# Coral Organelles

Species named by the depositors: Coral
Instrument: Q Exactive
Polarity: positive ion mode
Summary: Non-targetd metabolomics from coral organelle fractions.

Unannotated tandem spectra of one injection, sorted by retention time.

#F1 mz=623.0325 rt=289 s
1) [540.0044,999]
2) [623.0309,912]
3) [477.9889,399]
4) [558.0170,316]
5) [475.9922,229]
6) [455.9860,213]
7) [393.9682,198]
8) [415.9710,159]
9) [413.9756,159]
10) [331.9523,123]
11) [541.0064,108]
12) [351.9599,93]
13) [457.9834,82]
14) [289.9402,67]
15) [559.0201,58]
16) [478.9859,57]
17) [333.9482,53]
18) [373.9631,53]
19) [290.9260,49]
20) [353.9543,49]
21) [291.9385,46]
22) [269.9350,39]

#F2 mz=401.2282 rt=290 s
1) [401.2292,999]
2) [115.9622,119]
3) [341.2068,106]
4) [161.0934,98]
5) [342.2211,91]
6) [190.9505,87]
7) [373.9655,75]
8) [381.2014,74]
9) [205.0686,72]
10) [383.2172,63]
11) [399.1663,63]
12) [137.0948,59]
13) [120.0834,57]
14) [309.2983,57]
15) [330.0589,57]
16) [161.1371,54]
17) [276.0061,54]
18) [256.1774,53]
19) [210.9542,53]
20) [137.0579,52]
21) [295.2151,52]
22) [346.0660,52]

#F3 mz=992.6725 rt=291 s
1) [992.6650,999]
2) [120.0817,115]
3) [939.8870,111]
4) [988.6742,78]
5) [961.1685,72]
6) [951.4564,68]
7) [371.1846,67]
8) [149.0957,66]
9) [183.1512,66]
10) [963.9058,66]
11) [173.0960,64]
12) [942.0913,62]
13) [988.9541,60]
14) [988.9116,59]
15) [845.3460,56]
16) [964.6475,54]
17) [899.8746,54]
18) [960.6084,54]
19) [169.0882,53]
20) [480.2244,52]
21) [988.4483,52]
22) [888.8617,51]

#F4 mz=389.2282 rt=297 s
1) [389.2284,999]
2) [132.0817,75]
3) [105.0744,70]
4) [106.0730,60]
5) [295.2110,59]
6) [371.2309,54]
7) [261.1422,51]
8) [229.9151,42]
9) [130.9843,40]
10) [215.0556,39]
11) [131.9811,39]
12) [167.0439,38]
13) [279.1127,38]
14) [311.0683,37]
15) [173.0957,36]
16) [365.1593,36]
17) [283.0916,35]
18) [143.0845,35]
19) [107.0902,34]
20) [200.1151,34]
21) [261.1050,34]
22) [100.1173,34]

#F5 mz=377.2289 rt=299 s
1) [377.2271,999]
2) [359.2273,119]
3) [161.0950,116]
4) [139.0740,96]
5) [311.1173,94]
6) [120.0810,89]
7) [135.0786,89]
8) [231.1219,89]
9) [219.0955,88]
10) [375.1971,77]
11) [149.0985,73]
12) [355.1488,73]
13) [185.1305,73]
14) [105.0735,70]
15) [133.1066,68]
16) [185.9835,68]
17) [109.0987,66]
18) [194.1618,65]
19) [326.1642,65]
20) [187.1115,65]
21) [231.0502,65]
22) [259.1294,65]

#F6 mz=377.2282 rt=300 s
1) [377.2293,999]
2) [120.0783,589]
3) [141.0685,169]
4) [157.1067,156]
5) [147.0838,140]
6) [98.1005,128]
7) [171.1149,117]
8) [262.8747,100]
9) [149.0533,96]
10) [328.1618,96]
11) [187.1067,91]
12) [109.0266,82]
13) [271.0855,79]
14) [119.0883,74]
15) [159.0341,71]
16) [188.0752,71]
17) [225.0989,69]
18) [239.0535,69]
19) [197.1380,68]
20) [213.0007,66]
21) [221.9725,65]
22) [293.1694,65]

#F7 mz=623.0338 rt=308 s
1) [540.0094,999]
2) [623.0348,945]
3) [477.9908,437]
4) [558.0173,357]
5) [393.9706,270]
6) [475.9942,235]
7) [455.9877,216]
8) [413.9757,201]
9) [415.9713,160]
10) [331.9526,142]
11) [541.0120,137]
12) [351.9606,94]
13) [289.9428,77]
14) [329.9565,64]
15) [353.9567,58]
16) [290.9253,57]
17) [269.9346,53]
18) [373.9671,52]
19) [559.0207,51]
20) [395.9674,48]
21) [457.9807,47]
22) [291.9388,46]

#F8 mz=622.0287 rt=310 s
1) [622.0287,999]
2) [540.0057,163]
3) [477.9882,65]
4) [558.0149,56]
5) [393.9702,42]
6) [475.9928,33]
7) [455.9875,31]
8) [413.9767,26]
9) [415.9725,24]
10) [331.9528,18]
11) [541.0071,17]
12) [351.9602,12]
13) [289.9425,10]
14) [457.9823,9]
15) [559.0206,8]
16) [291.9390,8]
17) [311.9455,7]
18) [478.9874,7]
19) [395.9652,7]
20) [125.9912,7]
21) [373.9599,7]
22) [329.9576,7]

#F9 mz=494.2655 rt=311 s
1) [458.2868,999]
2) [494.2681,192]
3) [459.2951,179]
4) [184.0730,98]
5) [119.0876,72]
6) [463.3668,54]
7) [318.2357,45]
8) [477.3710,45]
9) [131.0868,44]
10) [460.2946,40]
11) [446.3438,40]
12) [121.1042,40]
13) [272.2169,38]
14) [404.3134,37]
15) [137.1372,34]
16) [202.0715,33]
17) [459.2352,33]
18) [295.2406,32]
19) [100.0741,32]
20) [175.1075,31]
21) [464.3660,31]
22) [127.0786,30]

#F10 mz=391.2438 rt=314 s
1) [391.2438,999]
2) [201.0903,168]
3) [372.1900,128]
4) [267.0904,125]
5) [127.0321,117]
6) [243.0508,115]
7) [249.1118,114]
8) [326.1716,113]
9) [389.3131,112]
10) [145.1017,106]
11) [120.0811,104]
12) [348.2914,103]
13) [165.0891,93]
14) [175.0798,93]
15) [169.0986,92]
16) [189.0912,92]
17) [160.0736,90]
18) [240.1799,89]
19) [166.0851,88]
20) [148.0420,86]
21) [187.0688,86]
22) [285.1808,86]

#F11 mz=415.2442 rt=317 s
1) [415.2439,999]
2) [413.3127,162]
3) [357.1795,74]
4) [413.2227,65]
5) [105.0758,61]
6) [129.0632,55]
7) [221.1358,52]
8) [246.9124,52]
9) [101.9847,49]
10) [199.0728,49]
11) [173.1331,49]
12) [303.0984,46]
13) [150.0596,45]
14) [249.1736,45]
15) [295.2172,45]
16) [312.2917,45]
17) [233.1037,44]
18) [245.2456,44]
19) [259.1422,44]
20) [167.0746,43]
21) [180.0168,43]
22) [245.1404,43]

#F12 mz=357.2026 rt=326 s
1) [357.2002,999]
2) [107.0498,120]
3) [185.1309,118]
4) [117.0704,104]
5) [149.0939,92]
6) [163.0368,88]
7) [204.0325,86]
8) [245.1109,85]
9) [141.0709,79]
10) [175.1112,79]
11) [163.1469,78]
12) [105.0702,73]
13) [122.0718,66]
14) [173.0243,65]
15) [195.0369,62]
16) [211.1441,62]
17) [147.0768,61]
18) [161.1366,61]
19) [201.1229,60]
20) [167.0827,59]
21) [199.1478,59]
22) [145.1031,57]
